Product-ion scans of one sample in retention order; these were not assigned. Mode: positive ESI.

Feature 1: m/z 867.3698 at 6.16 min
- 846.6892 5
- 782.2175 5
- 765.3638 5
- 683.4951 6
- 569.4204 6
- 532.7153 5
- 456.1623 7
- 455.1717 13
- 454.2555 10
- 454.1728 30
- 453.2633 5
- 453.1658 100
- 437.1885 13
- 434.1679 5
- 393.3028 8
- 387.0011 5
- 285.0248 6
- 188.9027 6

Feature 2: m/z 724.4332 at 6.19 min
- 643.2879 9
- 545.7271 10
- 543.1668 10
- 454.1663 9
- 445.1754 9
- 438.1945 31
- 437.1904 100
- 430.3366 9
- 409.1127 11
- 394.1348 12
- 351.0186 10
- 338.1341 12
- 327.1602 11
- 323.3280 9
- 303.2131 9
- 195.0303 11
- 184.0845 9
- 117.9999 9

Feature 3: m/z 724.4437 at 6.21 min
- 530.9496 9
- 510.8300 7
- 485.2664 7
- 455.1635 9
- 454.1658 10
- 453.1690 12
- 439.1936 13
- 438.1951 22
- 437.1937 100
- 436.1700 7
- 385.0906 7
- 351.7187 8
- 314.1611 10
- 312.0542 7
- 263.1283 7
- 226.8268 7
- 218.9128 7
- 111.1245 10

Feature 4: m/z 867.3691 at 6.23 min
- 787.1157 3
- 723.4532 3
- 652.6984 3
- 652.5866 3
- 579.0218 4
- 573.1201 3
- 456.1667 4
- 455.1698 13
- 454.2477 3
- 454.1676 34
- 453.1657 100
- 452.1808 3
- 451.1205 3
- 441.6501 3
- 437.1908 5
- 373.8188 3
- 297.8608 3
- 241.0999 3

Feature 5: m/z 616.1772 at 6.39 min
- 616.1794 100
- 614.1821 9
- 559.1921 12
- 557.1603 33
- 517.2307 8
- 499.9853 8
- 453.1633 8
- 388.9825 8
- 375.9020 9
- 370.7669 7
- 367.2462 8
- 305.2069 9
- 286.2478 8
- 269.1833 8
- 234.8788 8
- 227.1357 8
- 196.9032 8
- 80.9561 8

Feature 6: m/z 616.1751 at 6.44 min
- 616.1740 100
- 614.1803 11
- 559.1690 7
- 558.1655 26
- 558.1172 5
- 557.1594 37
- 543.1422 6
- 499.1444 5
- 498.1536 7
- 497.1568 6
- 479.7994 6
- 376.8382 5
- 318.8503 5
- 281.1647 5
- 275.0026 5
- 176.9142 5
- 106.9754 5
- 104.1105 6

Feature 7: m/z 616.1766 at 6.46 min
- 616.1765 100
- 614.1775 8
- 559.1705 5
- 558.1628 8
- 557.1639 22
- 556.1681 2
- 555.1613 5
- 498.1669 2
- 468.5376 2
- 461.1447 2
- 439.1773 2
- 355.1835 2
- 337.0239 2
- 300.9847 3
- 178.0028 2
- 177.1657 2
- 158.9690 2
- 55.9228 2

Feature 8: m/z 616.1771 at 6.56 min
- 616.1763 100
- 614.1793 6
- 571.1669 1
- 559.1736 2
- 558.1669 8
- 557.1643 33
- 556.1740 1
- 555.1667 1
- 550.1432 1
- 545.1595 1
- 527.2195 1
- 499.0877 1
- 498.1471 2
- 496.3471 1
- 496.1570 1
- 339.1366 1
- 159.9430 1
- 152.0880 1

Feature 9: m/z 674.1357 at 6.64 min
- 657.1586 16
- 656.1780 23
- 619.1839 12
- 618.1946 16
- 617.1808 54
- 616.1751 100
- 597.2205 11
- 594.1678 12
- 586.2922 10
- 557.1494 11
- 521.1279 10
- 489.2467 9
- 405.2621 10
- 401.1866 8
- 272.9335 12
- 257.0761 9
- 247.0972 8
- 104.1167 9

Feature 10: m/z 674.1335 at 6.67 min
- 656.1646 18
- 654.1666 14
- 618.1699 20
- 617.1733 76
- 616.1776 100
- 616.0229 13
- 615.2114 16
- 594.1786 15
- 557.1657 23
- 523.1482 14
- 521.1329 33
- 478.4556 16
- 357.9611 16
- 346.2049 16
- 325.0638 16
- 312.1529 13
- 169.0769 14
- 93.0898 15

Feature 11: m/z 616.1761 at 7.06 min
- 616.1753 100
- 614.1752 9
- 558.1607 20
- 557.2388 9
- 557.1608 38
- 498.1639 7
- 468.3523 6
- 427.1589 5
- 419.2340 5
- 417.0797 6
- 395.1575 5
- 341.2076 6
- 313.9746 6
- 295.1061 5
- 293.2017 9
- 146.9812 6
- 140.0805 6
- 87.0542 6

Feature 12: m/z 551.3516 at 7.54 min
- 551.3538 100
- 546.0555 13
- 465.2419 11
- 461.2643 14
- 380.3148 12
- 373.1617 13
- 367.3116 11
- 301.1499 47
- 287.1421 13
- 277.2131 14
- 277.1359 11
- 237.0857 14
- 214.1158 12
- 211.0582 11
- 164.9372 28
- 161.1312 12
- 155.0131 20
- 133.0449 13

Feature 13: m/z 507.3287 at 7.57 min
- 507.3277 100
- 505.4043 12
- 504.4708 14
- 493.2163 13
- 487.3360 12
- 447.3086 12
- 421.2064 12
- 372.1649 12
- 367.3183 18
- 345.1885 11
- 307.1684 11
- 251.1319 13
- 230.1472 11
- 186.0883 14
- 126.0728 11
- 121.1122 14
- 98.9893 13
- 89.0667 13

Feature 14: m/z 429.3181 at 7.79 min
- 429.3195 100
- 384.2690 10
- 373.3551 12
- 373.2222 12
- 331.7355 11
- 325.3654 10
- 324.3271 38
- 304.9293 10
- 249.1435 12
- 238.0026 10
- 205.1207 10
- 203.0903 10
- 165.1406 9
- 159.0820 12
- 148.0800 12
- 142.9489 13
- 132.1047 10
- 107.0600 15

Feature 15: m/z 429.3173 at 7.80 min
- 429.3172 100
- 421.8792 11
- 365.0849 13
- 363.2830 15
- 345.2471 11
- 343.9446 12
- 327.0806 12
- 324.3222 21
- 317.1700 12
- 284.0720 14
- 277.2289 11
- 272.8510 14
- 265.1086 12
- 188.1491 11
- 164.9368 15
- 145.1026 12
- 132.1021 11
- 93.0744 12

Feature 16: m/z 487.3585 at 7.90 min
- 487.3602 100
- 485.2981 11
- 478.2343 10
- 439.8236 11
- 438.8736 8
- 420.3832 8
- 420.3017 8
- 359.1810 9
- 301.1194 9
- 297.2529 13
- 251.1668 13
- 237.1784 10
- 230.9775 9
- 197.0901 10
- 182.0970 11
- 164.9324 9
- 143.9726 10
- 131.0854 8

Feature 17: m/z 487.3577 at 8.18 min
- 487.3600 100
- 428.2427 8
- 379.2838 10
- 369.2242 8
- 349.2393 8
- 306.8607 11
- 306.2342 9
- 304.9450 9
- 300.9662 11
- 299.2135 10
- 286.8218 8
- 278.0231 9
- 269.1396 8
- 267.1151 11
- 236.9935 8
- 233.1535 10
- 225.0901 8
- 135.0468 8

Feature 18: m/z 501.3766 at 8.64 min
- 501.3761 100
- 499.3276 10
- 433.1621 13
- 430.8278 13
- 375.2855 12
- 357.1532 13
- 346.2828 10
- 337.9370 13
- 319.2734 12
- 309.2065 12
- 301.1400 10
- 275.0955 11
- 251.1289 14
- 249.1734 12
- 228.1344 12
- 219.1721 12
- 211.0791 12
- 177.0203 10

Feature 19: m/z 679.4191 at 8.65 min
- 679.4191 100
- 677.4673 7
- 677.3995 6
- 648.2391 3
- 549.3326 3
- 528.2975 4
- 449.3125 3
- 434.1911 5
- 375.2896 5
- 362.2753 4
- 352.2081 3
- 344.2331 3
- 324.1832 5
- 323.1747 5
- 213.1201 4
- 184.0765 8
- 176.0617 3
- 164.9388 3

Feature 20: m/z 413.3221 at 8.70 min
- 413.3211 100
- 296.1208 7
- 288.1099 7
- 277.0766 8
- 232.1081 7
- 215.1906 8
- 210.1987 7
- 196.1113 7
- 156.9726 8
- 142.1298 7
- 140.0685 8
- 133.1069 9
- 131.0874 7
- 123.0807 7
- 102.0621 7
- 97.0743 8
- 90.0617 7
- 82.9506 7

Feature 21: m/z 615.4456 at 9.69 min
- 615.4418 100
- 449.3584 7
- 447.2540 9
- 444.3071 7
- 430.2872 6
- 410.2636 8
- 345.2329 8
- 342.2184 8
- 313.2004 7
- 307.2017 7
- 279.1124 7
- 277.0738 6
- 265.1381 7
- 260.9567 8
- 232.1267 8
- 224.9867 7
- 180.1200 7
- 133.0934 8

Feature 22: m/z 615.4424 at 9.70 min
- 615.4410 100
- 613.4143 8
- 612.5018 9
- 583.0184 12
- 546.9763 8
- 540.3808 10
- 347.0002 9
- 293.2069 10
- 291.2361 8
- 283.0043 9
- 221.1418 12
- 184.9429 9
- 177.1337 8
- 177.1114 10
- 139.1104 10
- 135.0865 8
- 89.0685 10
- 67.0726 10

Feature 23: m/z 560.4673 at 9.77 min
- 558.4813 34
- 558.3718 67
- 515.4042 46
- 451.7031 38
- 451.2385 33
- 449.2639 59
- 448.2566 100
- 446.2506 57
- 440.8190 35
- 295.1191 35
- 236.1273 73
- 217.0841 33
- 165.0889 33
- 161.0480 39
- 152.0802 39
- 149.0655 35
- 135.1233 36
- 128.0757 32

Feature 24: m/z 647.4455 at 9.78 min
- 647.4490 100
- 645.4180 56
- 644.4225 26
- 586.4147 16
- 517.4641 18
- 474.2833 17
- 442.2927 22
- 420.1821 20
- 360.1512 29
- 284.1488 21
- 281.1376 23
- 234.1566 25
- 223.0988 21
- 208.1459 17
- 132.1044 39
- 111.1223 18
- 97.0743 17
- 88.0509 18

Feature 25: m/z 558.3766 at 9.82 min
- 558.3727 52
- 501.3710 55
- 500.3723 95
- 449.2758 28
- 448.2640 36
- 446.2496 66
- 388.2400 37
- 387.2319 27
- 386.2232 24
- 305.1733 30
- 303.1532 24
- 255.1416 29
- 254.1412 100
- 236.1569 24
- 236.1279 51
- 218.1199 33
- 208.1362 41
- 197.0848 29

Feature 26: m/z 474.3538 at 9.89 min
- 474.3521 100
- 472.3538 10
- 471.2820 10
- 429.3257 8
- 362.2245 17
- 250.1090 15
- 246.1013 8
- 206.0780 8
- 195.1107 9
- 191.0752 11
- 171.0650 8
- 171.0130 8
- 165.0151 8
- 155.0808 8
- 109.1035 8
- 106.0667 11
- 95.0930 8
- 91.1022 9

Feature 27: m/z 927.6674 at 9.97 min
- 923.0532 12
- 548.4032 12
- 540.9342 13
- 538.3963 33
- 537.4769 13
- 537.3934 100
- 417.1230 13
- 416.8957 17
- 413.2643 17
- 401.9939 17
- 378.9163 11
- 354.0853 11
- 284.8156 12
- 227.1946 14
- 207.0888 12
- 190.1115 12
- 184.9965 11
- 133.0883 13

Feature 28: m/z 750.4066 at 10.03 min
- 748.5298 7
- 712.3807 22
- 711.3786 59
- 710.3820 47
- 709.3800 100
- 709.1223 7
- 703.2219 7
- 636.3690 7
- 462.1737 7
- 449.2612 6
- 427.1835 7
- 422.2267 7
- 421.2144 6
- 379.2154 6
- 304.9947 7
- 205.1068 7
- 139.0800 6
- 101.0667 6

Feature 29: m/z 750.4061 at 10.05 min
- 727.3571 6
- 713.3856 7
- 712.5509 6
- 712.3852 24
- 711.3779 65
- 710.3837 60
- 709.4873 8
- 709.3790 100
- 707.4890 6
- 485.1746 7
- 422.2322 8
- 413.2682 6
- 298.8844 6
- 284.9204 8
- 267.1581 6
- 184.0779 8
- 117.0947 7
- 107.0536 7

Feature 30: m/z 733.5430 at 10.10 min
- 733.5381 100
- 731.4630 13
- 638.6373 13
- 539.2680 16
- 537.3725 15
- 487.4497 15
- 467.2686 20
- 465.2170 16
- 441.1620 15
- 405.3538 15
- 405.2297 14
- 359.2142 16
- 201.1146 14
- 194.1262 17
- 185.0808 17
- 184.0761 56
- 132.1044 13
- 125.0037 18

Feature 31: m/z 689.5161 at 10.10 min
- 689.5137 100
- 686.4379 10
- 545.3878 12
- 475.2084 9
- 428.0672 12
- 387.1375 10
- 331.1812 10
- 291.1208 10
- 242.8565 10
- 227.1358 12
- 224.9835 11
- 217.0757 11
- 193.1139 12
- 190.9021 18
- 172.1430 12
- 147.0848 10
- 123.1175 10
- 87.0523 10

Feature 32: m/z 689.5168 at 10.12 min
- 689.5165 100
- 686.4335 12
- 685.4558 12
- 632.4506 12
- 600.4605 9
- 553.2808 12
- 498.3400 16
- 405.8267 10
- 371.1649 9
- 359.2863 9
- 355.1499 11
- 284.1563 10
- 271.1010 13
- 223.0945 10
- 211.0588 11
- 209.1572 10
- 184.8952 12
- 123.9461 10

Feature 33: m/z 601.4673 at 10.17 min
- 601.4654 100
- 598.4910 7
- 589.1953 6
- 557.4938 6
- 461.3596 6
- 433.3723 7
- 425.4572 6
- 364.1605 6
- 363.2469 6
- 321.1488 7
- 286.1913 7
- 272.1436 6
- 257.1312 6
- 251.1327 6
- 221.0867 7
- 211.0883 7
- 135.0570 6
- 97.1101 8

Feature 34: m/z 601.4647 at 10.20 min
- 601.4664 100
- 555.4399 11
- 532.9224 11
- 516.2911 13
- 401.2590 14
- 365.3481 12
- 346.2166 13
- 339.9684 13
- 332.9968 11
- 292.2317 10
- 260.9346 11
- 247.0633 11
- 243.8742 11
- 238.0763 11
- 229.9094 11
- 124.1322 11
- 83.0910 11
- 64.0205 11

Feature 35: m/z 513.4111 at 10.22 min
- 513.4118 100
- 511.4046 7
- 511.2862 4
- 472.7806 5
- 385.1709 4
- 378.1323 4
- 371.1580 8
- 331.0076 5
- 299.1904 5
- 291.2260 4
- 288.9138 5
- 283.0580 4
- 282.2927 4
- 277.1464 5
- 256.2587 5
- 153.1708 7
- 148.9833 5
- 148.0894 4

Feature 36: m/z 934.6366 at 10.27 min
- 934.6434 24
- 751.4322 22
- 750.4317 29
- 749.4274 41
- 732.4180 23
- 731.4133 40
- 693.3604 93
- 675.3458 21
- 638.2900 23
- 637.2955 74
- 583.3560 22
- 581.2393 62
- 528.2985 47
- 527.3005 100
- 472.2431 21
- 471.2373 58
- 415.1768 41
- 323.1952 22

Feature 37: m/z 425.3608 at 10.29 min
- 425.3603 100
- 423.2375 4
- 337.2431 3
- 293.0271 4
- 289.1035 3
- 276.3168 3
- 250.9085 3
- 223.0946 3
- 221.0773 3
- 215.1562 3
- 193.1722 4
- 179.0759 5
- 173.0442 3
- 165.0562 3
- 123.0647 3
- 107.0908 3
- 97.1060 3
- 95.0873 3

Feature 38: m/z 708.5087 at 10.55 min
- 706.4628 6
- 666.4806 7
- 665.4498 10
- 664.4533 37
- 663.4526 79
- 609.3882 10
- 608.3901 36
- 607.3858 100
- 553.3390 11
- 552.3317 33
- 551.3262 79
- 496.2721 18
- 495.2646 44
- 439.2011 5
- 263.2472 5
- 249.1913 5
- 147.1062 5
- 92.0988 5

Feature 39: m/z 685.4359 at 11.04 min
- 685.4324 100
- 683.3702 13
- 568.3669 12
- 510.8255 11
- 463.1522 11
- 386.1758 14
- 371.2447 14
- 363.1354 12
- 357.2352 11
- 324.9990 11
- 282.1456 15
- 281.1515 11
- 275.1280 11
- 215.0770 12
- 207.0292 11
- 183.2223 14
- 165.0227 12
- 87.0485 11

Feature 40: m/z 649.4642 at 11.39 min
- 649.4670 100
- 647.4499 27
- 589.4413 12
- 537.3422 22
- 535.3172 12
- 442.0409 13
- 394.2505 13
- 357.1551 12
- 352.9142 14
- 322.1755 13
- 321.3126 12
- 305.1728 12
- 255.2540 13
- 230.1660 15
- 200.9772 16
- 195.0753 12
- 165.1025 15
- 111.0831 12

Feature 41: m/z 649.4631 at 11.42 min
- 649.4604 100
- 647.4449 28
- 647.4343 14
- 646.4603 10
- 611.4647 12
- 588.5435 16
- 475.2995 12
- 442.9760 12
- 421.4918 12
- 385.2859 10
- 362.9992 12
- 344.2141 16
- 283.1147 11
- 247.0940 11
- 238.0451 11
- 214.0775 10
- 140.0875 13
- 131.0374 12

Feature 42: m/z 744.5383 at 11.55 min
- 744.5345 100
- 743.0197 15
- 742.5748 17
- 742.5224 18
- 687.4913 15
- 685.5306 16
- 371.1687 13
- 357.1526 13
- 308.1509 20
- 290.9106 13
- 267.0249 15
- 244.1593 15
- 243.8674 17
- 225.1177 15
- 156.1470 16
- 140.0757 14
- 137.0650 13
- 113.1409 14

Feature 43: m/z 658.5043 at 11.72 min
- 658.5042 100
- 656.4888 42
- 655.5842 15
- 547.3798 16
- 546.3680 26
- 544.3561 14
- 421.2240 14
- 397.1053 15
- 390.3448 14
- 367.1937 15
- 315.1907 16
- 312.9973 14
- 308.9451 13
- 291.2339 13
- 287.1302 14
- 231.0565 13
- 225.0766 21
- 161.0261 15

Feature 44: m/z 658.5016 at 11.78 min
- 658.5007 100
- 655.5558 10
- 655.4592 13
- 546.3809 29
- 499.1870 9
- 479.4275 9
- 367.2171 10
- 357.1467 9
- 355.1472 8
- 287.9799 11
- 249.0392 9
- 225.0779 30
- 214.9877 9
- 191.1942 10
- 176.0753 11
- 141.1299 10
- 123.0430 10
- 113.0970 10

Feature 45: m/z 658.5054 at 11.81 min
- 658.5078 100
- 547.3808 23
- 546.3828 35
- 434.2561 18
- 399.2544 12
- 378.9627 11
- 287.0504 11
- 286.8955 12
- 283.0868 16
- 219.8478 13
- 205.1133 10
- 191.0739 10
- 162.0524 10
- 146.1015 10
- 133.0965 11
- 124.0951 12
- 109.1105 15
- 105.9979 11

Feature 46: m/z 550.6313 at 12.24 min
- 550.6248 100
- 547.7650 13
- 547.3650 13
- 481.5713 14
- 431.9149 20
- 385.1744 13
- 359.2310 14
- 326.3206 14
- 325.2156 13
- 298.3397 15
- 289.1482 14
- 283.1730 15
- 266.1661 12
- 264.0753 16
- 205.0472 13
- 186.8871 12
- 124.0926 23
- 109.1060 12

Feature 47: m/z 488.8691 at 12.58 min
- 487.3505 100
- 486.3560 21
- 485.8076 16
- 433.4078 17
- 389.3056 15
- 345.2607 15
- 325.1697 17
- 255.0950 15
- 255.0391 17
- 251.1841 16
- 240.1248 16
- 218.9207 16
- 216.9898 17
- 210.1778 15
- 184.8881 15
- 158.9632 30
- 116.0876 17
- 111.0989 16

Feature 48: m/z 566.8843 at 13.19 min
- 482.1820 16
- 383.8961 23
- 371.1531 20
- 361.9944 18
- 310.3087 23
- 303.1941 16
- 295.0328 18
- 293.0660 16
- 282.3013 19
- 226.9519 100
- 221.2236 16
- 221.1143 16
- 218.9295 18
- 179.0295 21
- 158.9686 57
- 90.9977 26
- 90.9827 52
- 90.9595 19

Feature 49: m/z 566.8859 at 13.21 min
- 487.3394 11
- 429.1201 11
- 389.1695 14
- 301.2151 13
- 254.1455 11
- 245.1633 12
- 226.9541 100
- 225.0309 11
- 224.0141 21
- 196.0667 11
- 183.9978 11
- 165.9635 11
- 159.9702 12
- 158.9677 33
- 135.0066 12
- 90.9820 52
- 89.0647 10
- 76.9192 12

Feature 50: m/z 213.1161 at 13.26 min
- 213.1151 100
- 198.0927 25
- 197.0922 17
- 186.1077 13
- 184.0876 9
- 173.0979 17
- 172.0885 12
- 171.0811 10
- 169.0617 14
- 167.1083 14
- 158.0759 13
- 146.0864 13
- 145.0789 23
- 134.0516 13
- 133.0753 11
- 132.0734 35
- 128.0531 15
- 107.0663 17

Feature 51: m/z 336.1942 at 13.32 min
- 336.1960 23
- 296.1503 13
- 295.1679 20
- 268.2705 13
- 248.8814 12
- 237.1455 13
- 237.1148 23
- 230.1407 100
- 214.1139 13
- 213.1157 62
- 213.0123 15
- 208.8667 15
- 196.0876 25
- 184.0952 13
- 126.0304 14
- 124.0876 28
- 118.8760 17
- 107.0660 33

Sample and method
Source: Mus musculus
MS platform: maXis
Sample: extract: ethanol-water (9:1); genotype: specific pathogen free; method: extraction ethanol-water (9:1); C18 positive ESI; sex: female; health: healthy
Project: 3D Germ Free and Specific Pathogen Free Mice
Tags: mouse
